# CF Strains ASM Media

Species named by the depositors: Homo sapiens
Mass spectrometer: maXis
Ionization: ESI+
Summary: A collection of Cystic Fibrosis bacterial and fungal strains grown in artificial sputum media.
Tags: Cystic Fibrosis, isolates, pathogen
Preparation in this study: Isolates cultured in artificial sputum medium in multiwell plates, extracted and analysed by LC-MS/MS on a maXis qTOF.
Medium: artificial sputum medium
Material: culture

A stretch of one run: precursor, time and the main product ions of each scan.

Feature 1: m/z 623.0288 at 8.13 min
164.925(23),250.908(47),290.922(23),349.967(20),351.956(19),353.961(20),373.960(19),374.729(23),413.979(23),415.994(21),475.992(27),477.986(32),518.030(19),540.006(100),557.996(23),620.365(35),621.365(20),623.030(54)

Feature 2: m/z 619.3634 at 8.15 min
177.055(37),246.932(35),292.015(49),330.858(45),353.949(53),366.376(35),371.966(35),393.960(37),397.134(44),415.975(65),455.989(34),463.007(34),476.017(38),477.990(46),540.002(100),542.022(42),578.946(37),619.367(59)

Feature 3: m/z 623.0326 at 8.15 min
86.038(24),99.006(24),184.075(23),190.879(22),226.058(23),228.161(22),247.989(21),292.919(22),337.223(23),413.981(36),444.202(23),457.234(20),475.989(24),526.972(23),539.716(25),540.006(100),558.031(39),623.029(61)

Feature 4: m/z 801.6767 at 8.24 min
177.111(13),180.893(8),184.071(100),185.076(12),308.876(7),350.980(7),409.003(9),409.715(9),466.057(8),579.056(7),644.004(7),661.623(14),662.603(12),662.660(7),702.632(7),703.022(7),738.945(9),778.230(8)

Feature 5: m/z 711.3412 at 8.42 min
164.937(11),166.929(14),256.825(12),269.080(13),286.145(12),302.195(18),378.163(16),378.294(11),379.237(12),379.281(14),386.684(13),438.511(14),479.217(15),537.484(12),573.498(13),587.405(13),657.045(13),711.343(100)

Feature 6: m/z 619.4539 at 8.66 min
117.095(60),119.093(82),175.134(64),190.973(59),198.868(51),249.136(53),293.205(100),321.235(62),367.275(54),445.372(58),455.514(62),481.273(61),503.297(50),558.021(59),560.792(52),562.884(54),563.339(87),616.579(53)

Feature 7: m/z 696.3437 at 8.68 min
164.015(9),184.072(6),260.990(7),357.727(6),449.231(8),525.171(21),576.257(7),580.636(7),581.182(6),581.245(37),582.241(13),637.308(24),638.318(15),659.064(6),659.288(100),659.354(14),659.464(6),660.290(13)

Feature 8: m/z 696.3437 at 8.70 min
117.961(8),187.149(9),188.956(10),189.128(7),243.846(8),253.257(9),394.081(11),463.371(8),523.464(14),525.178(14),552.507(10),553.505(8),581.245(21),582.243(10),637.301(21),638.310(15),659.285(100),660.287(12)

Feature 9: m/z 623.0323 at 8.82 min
81.069(43),99.995(35),140.143(40),164.929(36),233.975(42),246.926(39),269.961(39),274.931(53),300.800(52),335.251(42),397.313(48),414.651(38),456.015(37),475.996(38),477.997(53),540.012(57),558.018(92),623.036(100)

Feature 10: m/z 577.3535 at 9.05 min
87.043(18),147.113(6),157.122(7),159.079(6),171.990(9),174.996(7),222.106(7),257.112(8),274.114(8),289.168(8),344.220(6),519.261(8),533.330(8),538.673(7),559.004(8),575.343(10),575.425(8),577.353(100)

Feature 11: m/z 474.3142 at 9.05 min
80.944(12),140.902(10),158.056(12),178.123(10),185.152(12),215.080(11),250.060(23),269.057(13),283.267(13),303.221(10),306.126(44),357.166(13),359.104(11),362.190(100),363.193(10),364.198(10),418.255(38),471.331(12)

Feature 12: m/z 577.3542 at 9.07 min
87.044(13),88.047(13),121.104(9),151.118(12),203.123(10),250.119(10),297.276(12),300.862(13),321.199(10),357.178(11),375.939(11),377.919(10),417.176(11),417.241(10),519.234(10),574.545(10),575.336(20),577.354(100)

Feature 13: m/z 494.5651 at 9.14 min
101.060(3),123.050(5),147.068(4),166.087(4),201.859(4),216.131(4),242.285(5),243.288(3),245.117(3),270.314(6),362.181(4),377.278(3),419.229(3),462.832(4),491.372(3),492.545(3),493.013(3),494.564(100)

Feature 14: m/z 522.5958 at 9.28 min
111.042(8),184.072(7),185.063(5),189.043(7),193.124(7),242.281(6),251.141(6),270.317(19),289.246(8),298.309(7),305.093(6),311.129(6),324.324(6),437.253(7),480.274(10),481.250(6),520.580(6),522.595(100)

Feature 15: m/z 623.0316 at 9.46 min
105.002(44),123.995(44),138.052(44),291.932(45),331.958(65),333.993(48),347.151(59),395.967(44),455.981(49),456.036(52),458.314(56),477.030(47),486.002(44),540.008(100),577.355(45),597.250(44),621.385(47),623.037(94)

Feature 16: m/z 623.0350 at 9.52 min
230.916(45),311.298(50),311.986(48),321.327(50),333.951(46),415.972(61),455.989(80),457.837(45),457.965(50),469.729(70),478.068(56),491.341(45),521.002(57),540.001(98),557.995(48),620.379(100),621.410(55),623.029(85)

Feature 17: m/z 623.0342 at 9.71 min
99.083(27),162.062(26),164.919(27),168.010(33),176.065(25),243.998(40),285.180(25),339.241(31),353.031(30),395.734(36),540.005(65),541.011(31),558.015(44),575.398(27),619.370(42),620.378(43),620.436(26),623.030(100)

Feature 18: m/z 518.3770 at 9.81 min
183.030(29),185.166(35),197.033(32),223.941(30),305.132(59),326.983(28),361.194(100),362.196(41),374.019(29),386.191(34),417.256(69),473.516(32),482.285(28),501.444(30),515.327(45),515.359(76),516.357(54),516.412(29)

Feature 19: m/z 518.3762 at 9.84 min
87.046(62),97.095(58),132.099(57),136.074(53),184.890(50),270.320(80),279.077(56),280.101(64),305.127(57),344.977(50),351.341(59),361.194(59),398.372(78),417.249(53),464.175(51),473.309(100),515.329(75),515.423(63)

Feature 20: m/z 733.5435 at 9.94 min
115.075(11),141.975(15),147.116(13),182.165(14),195.005(20),261.179(17),265.132(12),274.207(15),326.106(12),340.846(12),559.493(13),563.463(12),564.460(12),565.548(13),634.575(12),706.431(14),731.540(14),733.547(100)

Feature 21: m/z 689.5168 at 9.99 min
108.086(17),157.102(14),190.902(13),195.026(12),203.126(14),215.123(12),241.193(12),262.826(14),268.157(12),299.268(15),345.774(13),346.910(12),546.335(14),549.488(18),551.508(14),552.495(11),686.431(12),689.513(100)

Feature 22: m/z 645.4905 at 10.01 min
119.084(11),133.088(10),139.105(9),157.120(15),160.139(10),184.890(9),207.129(9),227.237(12),242.851(9),262.063(9),285.267(9),307.069(11),365.259(11),400.807(9),481.420(9),590.980(10),642.522(10),645.489(100)

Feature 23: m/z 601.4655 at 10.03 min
87.046(11),107.084(13),111.065(9),183.207(11),200.863(9),205.105(12),239.148(10),268.825(10),277.137(10),283.049(12),308.293(10),346.151(13),403.023(11),473.295(11),492.571(11),547.330(11),599.578(10),601.467(100)

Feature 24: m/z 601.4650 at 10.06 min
87.039(14),97.102(13),114.041(15),131.034(13),139.089(13),228.239(15),230.002(13),251.110(15),275.106(12),309.323(12),340.168(14),365.183(14),427.154(15),441.320(11),489.382(12),554.435(12),598.454(13),601.465(100)

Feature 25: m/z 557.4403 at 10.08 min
165.017(11),184.884(11),205.108(12),218.951(10),228.233(10),284.815(14),311.295(10),328.202(12),344.895(10),357.137(12),386.976(12),453.107(13),464.518(10),494.378(12),509.169(10),544.952(10),555.480(10),557.439(100)

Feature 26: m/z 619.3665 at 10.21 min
242.275(52),289.960(46),289.997(54),292.912(54),351.025(66),351.964(47),368.966(54),393.033(51),415.977(63),433.794(64),477.992(49),493.984(47),540.000(68),562.869(50),575.350(49),616.579(73),617.555(49),619.373(100)

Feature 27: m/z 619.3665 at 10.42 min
101.067(49),125.004(29),175.132(32),176.068(28),182.793(27),203.131(33),256.258(30),288.979(26),318.994(28),324.313(34),476.010(29),521.842(29),539.997(53),574.356(45),574.473(34),616.584(41),617.393(29),619.367(100)

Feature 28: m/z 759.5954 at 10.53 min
79.095(12),99.123(11),117.093(15),194.106(10),200.128(10),231.095(11),252.972(13),279.173(12),288.189(12),424.992(12),470.773(11),496.834(12),498.204(10),537.603(11),660.520(16),756.975(11),757.527(11),759.596(100)

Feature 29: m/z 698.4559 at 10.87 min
81.069(48),87.049(60),145.083(40),200.126(58),203.131(55),206.140(100),206.898(45),256.150(41),310.819(41),316.200(41),373.000(40),452.790(44),509.466(41),577.492(55),679.462(55),680.443(41),681.387(48),696.455(43)

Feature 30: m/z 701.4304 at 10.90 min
87.043(13),103.118(13),107.968(13),121.106(13),190.928(11),216.160(12),305.198(13),313.121(12),313.205(11),327.871(11),336.865(13),450.829(12),532.302(12),587.549(12),605.541(17),691.934(13),698.956(13),701.433(100)

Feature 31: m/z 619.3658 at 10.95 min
135.005(18),223.062(18),324.188(23),455.260(18),457.519(19),490.298(18),501.453(18),508.555(18),532.541(21),540.001(25),559.511(19),563.436(23),573.360(20),577.369(18),616.576(54),617.484(19),617.583(23),619.367(100)

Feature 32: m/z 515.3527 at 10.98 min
80.948(16),189.038(12),190.871(12),190.893(12),251.035(11),253.080(10),273.069(11),283.262(14),303.142(10),318.788(13),320.793(10),336.803(30),408.782(12),469.311(11),471.329(12),498.505(11),510.956(11),515.355(100)

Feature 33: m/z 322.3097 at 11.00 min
97.051(10),110.061(10),110.081(8),111.067(5),124.077(8),126.091(12),138.906(6),151.111(8),180.134(8),219.074(6),278.247(9),282.310(16),292.779(12),319.012(7),320.170(6),322.310(100)

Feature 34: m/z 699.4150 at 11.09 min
79.905(6),95.037(7),99.079(9),109.103(6),157.122(7),227.132(7),242.287(7),311.297(6),314.773(6),398.709(6),467.208(7),477.304(6),510.471(7),535.402(7),624.392(6),639.482(6),655.150(6),699.414(100)

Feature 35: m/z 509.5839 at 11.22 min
109.102(13),136.037(16),158.964(15),175.028(12),226.035(12),244.850(14),256.263(24),256.322(16),258.280(13),283.260(14),284.299(36),318.785(14),337.187(14),341.387(13),367.386(15),489.374(14),506.528(13),509.580(100)

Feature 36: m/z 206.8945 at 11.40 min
80.946(9),108.069(11),119.082(9),124.091(10),125.085(7),148.088(11),149.064(9),150.023(9),150.067(100),150.106(6),165.095(7),165.128(11),166.100(7)

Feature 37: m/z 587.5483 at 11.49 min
86.096(13),86.880(14),120.988(15),181.008(17),190.899(15),193.072(20),216.920(19),222.949(13),253.061(16),255.283(14),300.976(17),304.192(13),313.273(13),378.101(13),383.174(14),420.941(21),549.398(15),587.550(100)

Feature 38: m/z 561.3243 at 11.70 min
134.015(11),135.007(11),205.082(13),216.920(13),274.111(12),299.298(11),309.333(16),325.319(11),466.541(10),490.988(11),502.511(11),515.312(30),520.262(12),535.001(11),540.509(10),559.381(52),559.515(61),561.324(100)

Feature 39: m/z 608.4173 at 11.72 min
100.110(11),176.067(13),184.888(15),198.859(13),206.885(13),212.860(11),252.264(12),284.294(14),290.965(15),296.265(12),355.065(14),357.135(11),360.857(13),391.143(11),415.014(13),531.333(17),568.991(12),608.419(100)

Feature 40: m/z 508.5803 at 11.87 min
80.957(11),88.077(10),90.979(11),189.033(9),214.215(10),216.116(9),239.148(11),249.192(13),254.285(30),256.261(14),283.272(25),296.194(8),349.986(9),464.531(15),469.338(9),469.380(12),474.675(10),508.579(100)

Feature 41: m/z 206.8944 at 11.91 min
82.010(6),109.041(14),111.082(16),117.069(10),118.069(14),122.035(12),124.088(14),125.093(11),138.906(8),148.087(13),150.067(100),153.134(6),165.112(16),166.099(13),168.110(10),179.109(8)

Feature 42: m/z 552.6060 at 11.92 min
162.992(12),170.191(12),177.106(11),226.250(17),254.286(20),256.978(13),267.280(9),282.267(12),282.315(29),315.860(10),327.207(12),394.446(11),422.468(13),449.333(10),464.504(12),494.566(13),499.367(11),550.628(100)

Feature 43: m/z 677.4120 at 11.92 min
131.034(13),137.010(18),160.036(15),201.114(12),204.986(13),218.916(12),301.359(15),385.032(13),492.987(15),495.302(14),507.946(12),516.489(13),552.327(13),593.360(13),600.948(13),663.465(14),675.460(13),677.413(100)

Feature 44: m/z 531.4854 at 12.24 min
138.906(15),162.049(22),169.994(20),184.893(19),206.900(13),269.869(14),277.025(14),282.264(18),283.270(19),284.258(18),287.100(16),361.020(26),418.997(16),487.327(14),489.515(14),529.302(15),529.563(15),531.487(100)

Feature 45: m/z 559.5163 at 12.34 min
107.964(17),135.005(24),137.017(17),196.977(21),226.947(22),256.150(19),261.220(17),266.017(22),304.094(20),322.812(19),350.816(26),437.902(17),457.279(18),515.323(21),516.319(35),519.692(22),556.309(19),559.516(100)

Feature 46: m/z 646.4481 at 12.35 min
71.086(61),100.110(61),157.117(50),200.119(88),226.946(100),229.142(53),244.840(55),255.161(56),277.075(62),287.181(58),291.217(53),400.728(55),452.768(70),457.278(54),513.376(51),588.551(65),592.382(57),644.614(53)

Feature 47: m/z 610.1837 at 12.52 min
149.044(29),221.084(43),222.096(27),223.059(21),239.091(21),240.095(27),266.999(18),281.053(46),282.048(25),285.008(67),287.003(21),344.975(22),345.979(17),355.069(100),356.068(54),357.067(48),415.039(31),418.996(36)

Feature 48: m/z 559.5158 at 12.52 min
99.077(12),117.052(12),150.045(12),150.972(14),206.892(12),220.955(14),226.953(15),261.960(12),270.983(13),273.246(14),300.920(12),330.843(14),334.963(13),353.834(11),452.996(13),466.928(12),557.436(22),559.519(100)

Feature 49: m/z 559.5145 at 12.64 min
92.015(24),125.169(25),134.997(24),140.906(19),158.964(24),216.923(36),226.955(45),251.001(25),284.817(19),289.026(20),311.301(23),357.151(21),442.196(21),489.751(23),513.303(21),515.319(27),557.373(34),559.511(100)

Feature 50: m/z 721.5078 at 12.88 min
167.109(11),198.980(12),272.974(11),300.197(14),352.796(13),362.927(12),457.302(12),494.590(12),495.271(15),496.268(12),524.598(13),551.323(19),607.395(22),664.451(15),673.074(11),685.436(100),686.428(11),721.509(22)

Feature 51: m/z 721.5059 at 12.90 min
203.129(12),204.127(8),244.990(6),328.854(8),495.269(20),515.762(8),519.769(7),527.324(7),551.325(24),607.399(15),632.704(6),663.453(13),663.582(6),664.458(9),685.437(100),685.533(8),686.445(9),721.510(7)

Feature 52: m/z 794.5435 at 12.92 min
115.073(14),130.096(18),130.163(14),131.097(23),132.099(44),135.002(16),136.084(15),221.147(15),226.049(14),551.329(39),552.337(17),552.382(15),607.385(62),608.388(32),663.447(100),664.456(26),665.466(18),666.467(16)

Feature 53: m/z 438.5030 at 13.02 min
54.083(9),90.975(15),120.004(10),145.903(11),176.075(11),179.109(17),184.888(9),205.758(12),239.954(9),242.940(10),266.081(12),270.312(12),315.157(9),367.283(9),371.164(12),419.184(10),419.217(12),438.501(100)

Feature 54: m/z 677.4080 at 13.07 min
176.063(9),216.926(10),223.094(10),226.952(13),270.048(11),430.257(10),439.203(22),445.883(10),495.266(100),496.260(17),551.329(81),552.330(22),607.390(90),608.393(27),609.328(9),663.451(31),664.451(24),677.405(49)

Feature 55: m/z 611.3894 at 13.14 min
132.103(48),200.950(74),203.132(49),216.925(58),226.952(50),259.022(55),268.953(45),279.117(47),313.980(46),325.328(51),336.953(45),359.078(50),371.217(45),412.194(51),478.947(46),555.659(48),565.576(88),609.342(100)

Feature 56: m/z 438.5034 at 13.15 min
90.974(10),107.971(8),176.060(8),184.048(6),184.889(15),185.887(5),201.041(9),214.253(8),242.286(13),244.847(6),250.972(8),270.958(9),286.838(10),296.962(7),316.299(6),352.804(6),371.156(7),438.504(100)

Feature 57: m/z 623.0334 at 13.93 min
204.969(34),267.936(20),308.928(19),373.954(18),393.976(26),396.030(19),410.850(20),412.849(21),413.981(43),415.977(32),475.986(29),477.985(61),478.025(22),540.006(74),540.071(23),558.022(24),571.337(23),623.031(100)

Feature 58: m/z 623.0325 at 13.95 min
125.989(16),267.931(19),309.945(15),329.099(15),393.970(22),414.954(15),449.779(15),457.982(16),469.694(14),477.985(25),512.210(16),540.005(100),540.861(15),541.018(26),542.800(15),554.229(20),558.023(21),623.029(84)
